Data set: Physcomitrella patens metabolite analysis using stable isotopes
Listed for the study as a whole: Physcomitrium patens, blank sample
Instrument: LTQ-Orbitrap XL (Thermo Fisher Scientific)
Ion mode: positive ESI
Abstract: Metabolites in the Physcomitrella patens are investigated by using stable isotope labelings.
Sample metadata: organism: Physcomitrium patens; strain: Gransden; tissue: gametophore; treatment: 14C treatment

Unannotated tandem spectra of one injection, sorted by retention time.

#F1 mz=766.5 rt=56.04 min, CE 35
LOW (≤ 8 %): 748.6 685.4 335.3 702.7 482.6 747.7 566.2 563.6
MID (8–33 %): 569.3 309.4 731.3 594.4 720.8
HIGH (> 33 %): 587.4

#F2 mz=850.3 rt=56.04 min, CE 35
LOW (≤ 8 %): 813.5 664.4 831.9 502.4 803.2 807.2 733.7 786.4 592.9 703.5 297.2 445.6 265.1 747.8 812.8
MID (8–33 %): 429.1 341.1 444.9 371.0 503.0 267.0 833.5 325.2 518.7 576.4 251.0
HIGH (> 33 %): 355.1 814.4 281.1

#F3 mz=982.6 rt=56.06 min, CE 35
LOW (≤ 8 %): 549.6 361.3
MID (8–33 %): 623.5 785.4
HIGH (> 33 %): 641.4 337.3

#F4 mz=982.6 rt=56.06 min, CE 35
MID (8–33 %): 361.4 924.8 338.3 734.6 966.2 623.5 686.7 924.1 678.0 613.4 965.1 557.3 938.0 356.7 685.6 587.5 744.9 915.6 704.9 339.3 855.3 667.8 479.3 306.4 619.1 698.1 697.4 722.4 550.5 656.5 363.4 953.1
HIGH (> 33 %): 641.4 642.4 624.6 337.3

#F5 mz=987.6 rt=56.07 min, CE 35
LOW (≤ 8 %): 825.6 521.4 708.4 545.4
MID (8–33 %): 684.4
HIGH (> 33 %): 683.4 707.4

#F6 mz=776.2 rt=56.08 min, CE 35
LOW (≤ 8 %): 388.4 739.3 495.5 321.7 415.0 325.2 269.0 251.1 522.7 573.3 741.3 758.6 561.6 708.7 712.1 358.8 442.6 713.7 729.6 441.8 296.4
MID (8–33 %): 355.2 519.0 267.2 341.0 249.0 757.6 297.1 298.8 265.0
HIGH (> 33 %): 740.3 502.9 281.0 429.0 371.1 445.0

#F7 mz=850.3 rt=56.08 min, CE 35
LOW (≤ 8 %): 296.7 339.1 593.3 831.5 518.8 803.7 265.1 748.7 369.2 693.6 327.2 456.4 568.9 447.3 717.7
MID (8–33 %): 429.1 814.1 370.9 341.2 576.7 267.1 833.6 813.5 664.4 325.2 832.9
HIGH (> 33 %): 355.1 814.7 503.0 445.0 281.2

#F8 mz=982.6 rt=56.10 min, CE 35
LOW (≤ 8 %): 549.4 361.3
MID (8–33 %): 623.5 785.3
HIGH (> 33 %): 641.5 337.3

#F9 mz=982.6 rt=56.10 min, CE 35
LOW (≤ 8 %): 663.4 489.3 671.9 357.3 878.9 588.3 749.4 685.3 444.4 803.5 687.3 966.1 633.8 530.6 504.6 793.5 525.4 532.6
MID (8–33 %): 786.2 624.5 463.5 771.5 918.3 338.5 686.5 481.1 529.4 606.6 785.2 955.1 704.5 596.5
HIGH (> 33 %): 642.5 337.4 641.5 623.7

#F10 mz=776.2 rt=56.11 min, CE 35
LOW (≤ 8 %): 442.3 724.3 327.2 602.5 325.0 298.8 251.1 358.4 503.4 718.8 520.4 592.0 713.4 414.9 491.5 455.1
MID (8–33 %): 341.2 267.0 759.3 518.6 757.4 297.0 715.6 249.2 388.6 729.7 758.3 712.4
HIGH (> 33 %): 502.8 281.1 740.6 429.0 444.9 371.1 355.1 739.9

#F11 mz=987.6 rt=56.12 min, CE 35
LOW (≤ 8 %): 684.4 521.3 708.4 545.4
MID (8–33 %): 825.6
HIGH (> 33 %): 683.4 707.4

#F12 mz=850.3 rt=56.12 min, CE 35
LOW (≤ 8 %): 325.2 251.0 664.4 249.0 791.8 833.5 592.8 522.3 285.1 832.6 704.5 803.7 675.8 265.0
MID (8–33 %): 503.0 429.0 444.9 371.0 267.2 576.5 341.0 831.7
HIGH (> 33 %): 355.2 814.5 281.1 813.8

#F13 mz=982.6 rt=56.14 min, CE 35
LOW (≤ 8 %): 549.5 361.3 803.0
MID (8–33 %): 623.6 785.5
HIGH (> 33 %): 641.5 337.3

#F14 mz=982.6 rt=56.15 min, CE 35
MID (8–33 %): 803.4 542.7 924.8 337.3 645.4 605.3 501.4 338.5 891.0 925.9 359.3 898.5 549.5 370.4 688.5 947.3 430.2 309.1 849.2 798.0 702.8 485.8 499.9 937.4 794.7 623.2 911.1 713.8 822.7 339.2 318.7 827.6 701.6
HIGH (> 33 %): 641.8 642.6 624.4

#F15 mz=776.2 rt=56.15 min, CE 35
LOW (≤ 8 %): 251.1 757.5 442.6 325.0 724.5 470.4 659.4 701.7 730.2 456.5 657.8 249.0 455.5 426.3 388.8 298.4 519.6 547.6
MID (8–33 %): 739.8 371.0 445.0 518.8 355.1 341.1 296.9 267.0 502.3
HIGH (> 33 %): 281.2 502.9 740.6 429.1

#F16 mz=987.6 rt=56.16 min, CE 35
LOW (≤ 8 %): 684.4 521.4 708.5 545.4
MID (8–33 %): 825.6
HIGH (> 33 %): 683.4 707.4

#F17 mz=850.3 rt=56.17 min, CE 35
LOW (≤ 8 %): 325.1 265.2 659.7 251.0 595.3 831.8 577.1 775.6 576.5 601.4 460.8 592.8 800.9 297.1 687.7 791.9 783.5 793.5
MID (8–33 %): 281.2 429.0 444.9 814.0 371.0 267.1 833.4 813.3 341.0
HIGH (> 33 %): 355.1 814.8 502.9

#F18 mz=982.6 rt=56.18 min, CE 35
LOW (≤ 8 %): 549.5 361.3
MID (8–33 %): 623.5 785.4
HIGH (> 33 %): 641.4 337.3

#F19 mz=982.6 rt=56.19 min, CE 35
LOW (≤ 8 %): 707.1
MID (8–33 %): 701.8 599.1 337.8 578.7 952.4 531.3 367.2 698.8 551.1 966.1 922.7 549.5 451.2 793.7 692.5 671.5 624.2 600.6 539.4 681.6 342.7 327.3 567.2 729.6 340.5 435.2 852.3 803.7 702.6 825.4 909.1 694.6
HIGH (> 33 %): 642.8 641.5 652.7

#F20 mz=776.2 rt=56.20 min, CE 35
LOW (≤ 8 %): 249.1 441.6 759.4 455.2 327.4 251.0 518.3 573.2 602.8 731.6 388.7 758.5 587.5 603.7 738.8 659.6 561.5 268.3 715.3 357.8 414.8 442.4
MID (8–33 %): 355.1 267.1 341.0 519.0 296.9 757.5 265.2 325.1
HIGH (> 33 %): 740.4 281.0 502.9 371.0 429.0 445.0

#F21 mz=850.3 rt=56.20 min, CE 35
LOW (≤ 8 %): 354.6 833.5 519.0 592.8 251.0 518.4 831.5 786.4 327.4 296.9 832.4 265.2 803.7 388.2 285.1 595.1 415.0
MID (8–33 %): 341.1 281.2 502.9 444.9 371.0 429.1 813.9 325.1 267.1 576.7
HIGH (> 33 %): 355.2 814.5

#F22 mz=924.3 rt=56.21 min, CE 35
LOW (≤ 8 %): 751.2 863.7 697.2 907.7 666.8 872.7 659.7 341.1 576.1 557.3 581.3 882.6 282.2 793.4 371.1 649.2 886.8 579.4 343.2 880.6 297.1 489.3 518.8 485.7 858.7 682.5 431.2 562.9
MID (8–33 %): 355.1 907.0 281.2 325.1 668.0
HIGH (> 33 %): 888.7 887.9 429.1

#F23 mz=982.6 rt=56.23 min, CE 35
LOW (≤ 8 %): 549.5 361.4 803.4
MID (8–33 %): 623.5 785.3
HIGH (> 33 %): 641.4 337.3

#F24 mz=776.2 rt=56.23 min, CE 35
LOW (≤ 8 %): 673.1 456.6 265.0 758.5 428.4 741.4 327.1 588.9 298.4 455.3 712.1 427.6 675.6 717.6 759.3 249.0
MID (8–33 %): 355.1 518.8 341.2 296.9 267.1 757.7 251.0 325.0 415.2 587.8 574.4 713.6 388.9
HIGH (> 33 %): 502.8 281.2 370.9 740.6 429.1 445.0 739.9

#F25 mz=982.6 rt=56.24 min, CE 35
MID (8–33 %): 919.9 502.2 694.4 781.6 703.5 442.6 499.8 683.4 965.9 693.2 893.6 613.6 930.7 688.6 774.9 964.7 924.5 623.5 550.6 724.6 624.4 882.5 356.3 702.3
HIGH (> 33 %): 685.7 642.7 641.6 786.4 309.7 825.8 871.9 947.2 615.5 883.4 687.6 601.7

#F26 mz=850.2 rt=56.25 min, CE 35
LOW (≤ 8 %): 502.6 518.8 593.6 296.9 677.7 800.4 831.4 358.3 662.3 761.7 765.3 768.5 705.7
MID (8–33 %): 371.0 429.0 267.1 503.2 251.0 341.1 833.4 576.8 325.1 594.9
HIGH (> 33 %): 355.1 814.7 445.1 813.9 281.2

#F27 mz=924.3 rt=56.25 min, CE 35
LOW (≤ 8 %): 668.0 905.8 267.2 586.1 325.3 389.1 594.2 432.3 645.1 549.9 397.4 669.3 519.2 536.5 693.6 655.3 327.1 587.2 616.4 515.4 811.1 675.6 523.7 730.7 677.7
MID (8–33 %): 907.1 341.1 355.1 889.1 281.2 445.1 370.9 503.0
HIGH (> 33 %): 888.5 429.1 887.8

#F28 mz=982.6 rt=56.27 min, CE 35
LOW (≤ 8 %): 549.5 339.4 784.9
MID (8–33 %): 337.3 623.6 785.5
HIGH (> 33 %): 641.5

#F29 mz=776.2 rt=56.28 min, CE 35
LOW (≤ 8 %): 757.4 505.1 251.0 249.0 223.0 759.4 441.5 738.6 574.1 415.1 687.4 298.8 265.0 718.0 325.3 643.5 572.9 629.5 553.1 716.4 724.1
MID (8–33 %): 355.2 297.0 267.1 518.9 341.1 370.5 758.6 388.6
HIGH (> 33 %): 281.1 502.8 429.1 740.7 740.0 445.0 371.2

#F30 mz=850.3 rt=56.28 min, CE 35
LOW (≤ 8 %): 297.1 518.8 749.5 592.8 269.1 251.1 791.4 798.5 616.8 249.3 285.1 265.1 388.6 707.4 785.3 831.8 645.6 705.7 427.5 730.5 789.4 298.8 790.4 360.3
MID (8–33 %): 502.9 428.9 832.9 267.1 341.2 444.8 371.1 576.6
HIGH (> 33 %): 355.1 814.7 813.9 281.1

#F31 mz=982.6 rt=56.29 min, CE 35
MID (8–33 %): 924.8 916.6 937.7 663.1 558.6 652.3 839.2 686.4 326.9 821.2 951.3 561.7 965.4 701.4 767.6 674.1 664.2 431.5 557.9 705.7 330.5 883.2 929.6 982.4 560.6 967.2 491.7
HIGH (> 33 %): 642.6 946.9 437.3 921.9 623.5 595.7 641.4 964.6 338.3

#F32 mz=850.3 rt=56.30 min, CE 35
LOW (≤ 8 %): 801.6 267.0 462.7 787.5 592.9 804.4 769.8 792.5 268.1 777.4 327.2 834.6 751.0 251.2 285.2
MID (8–33 %): 814.6 371.0 445.0 430.0 577.4 265.2 429.0 341.1 503.8 282.2 446.2 342.0 833.9 519.9 297.0 372.0 832.6
HIGH (> 33 %): 815.5 355.1 281.2 356.1

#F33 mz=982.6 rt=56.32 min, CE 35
LOW (≤ 8 %): 361.4 549.6 339.4
MID (8–33 %): 623.6 785.3
HIGH (> 33 %): 641.4 337.4

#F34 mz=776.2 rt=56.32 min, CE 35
LOW (≤ 8 %): 730.1 455.2 715.4 520.9 502.0 335.4 468.3 249.2 521.6 381.6 321.5 298.3 269.0 496.6 427.3 712.0 251.0 709.0
MID (8–33 %): 341.1 518.8 267.1 739.6 296.9 757.3 717.5 325.1 388.8 358.4 758.9
HIGH (> 33 %): 503.0 740.5 281.1 371.1 429.1 444.9 355.2

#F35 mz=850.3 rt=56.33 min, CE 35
LOW (≤ 8 %): 576.5 325.1 251.0 800.4 519.0 296.9 765.1 575.8 749.6 265.1 789.7 619.5 510.0 592.7 647.5 577.1 523.2
MID (8–33 %): 429.1 445.1 503.1 833.2 371.0 341.1 267.2
HIGH (> 33 %): 355.1 814.2 814.8 281.1

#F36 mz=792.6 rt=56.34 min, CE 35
LOW (≤ 8 %): 335.3 267.2 775.4 300.5 299.3 326.9 249.2 298.4 520.0 265.3
MID (8–33 %): 505.0 481.4 446.7 372.2 371.0 373.1 595.3 357.1 757.3 430.2 429.0 341.2 283.2 502.8 742.4 355.3 431.1 343.0 503.8 297.0 282.1 445.0 535.4 356.2
HIGH (> 33 %): 613.5 281.1

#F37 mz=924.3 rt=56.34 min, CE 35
LOW (≤ 8 %): 325.2 445.0 778.7 518.8 669.4 850.7 281.0 267.1 779.4
MID (8–33 %): 355.1 907.2 887.5 341.2 905.6 668.2 370.9
HIGH (> 33 %): 888.4 429.0

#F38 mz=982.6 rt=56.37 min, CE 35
MID (8–33 %): 504.7 337.4 965.2 685.4 583.9 920.1 526.6 809.7 936.4 785.6 882.9 862.3 521.3 531.7 525.5 702.8 819.1 894.2 513.4 309.4 895.6 750.5 541.6 701.3 855.3 748.8 529.2 870.9 677.8 591.6 866.8 774.8 705.0
HIGH (> 33 %): 641.5 623.7 882.2

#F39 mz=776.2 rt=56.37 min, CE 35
LOW (≤ 8 %): 325.2 716.9 250.8 675.5 299.0 442.6 715.7 657.7 603.5 389.2 718.8 712.5 441.7 731.0 358.3
MID (8–33 %): 502.5 267.0 341.1 297.0 519.1 759.5 757.4 729.3 574.7 249.0 564.1 758.5 643.8
HIGH (> 33 %): 281.2 503.2 428.9 740.6 371.0 445.0 739.9 355.1

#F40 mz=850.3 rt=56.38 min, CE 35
LOW (≤ 8 %): 813.1 250.9 415.1 786.4 502.4 832.8 297.0 831.7 576.4 577.1 791.8 249.1 327.1 518.9 800.7 804.4 373.0
MID (8–33 %): 445.0 281.2 429.1 371.0 503.1 815.1 341.1 267.1 325.1
HIGH (> 33 %): 355.1 814.3
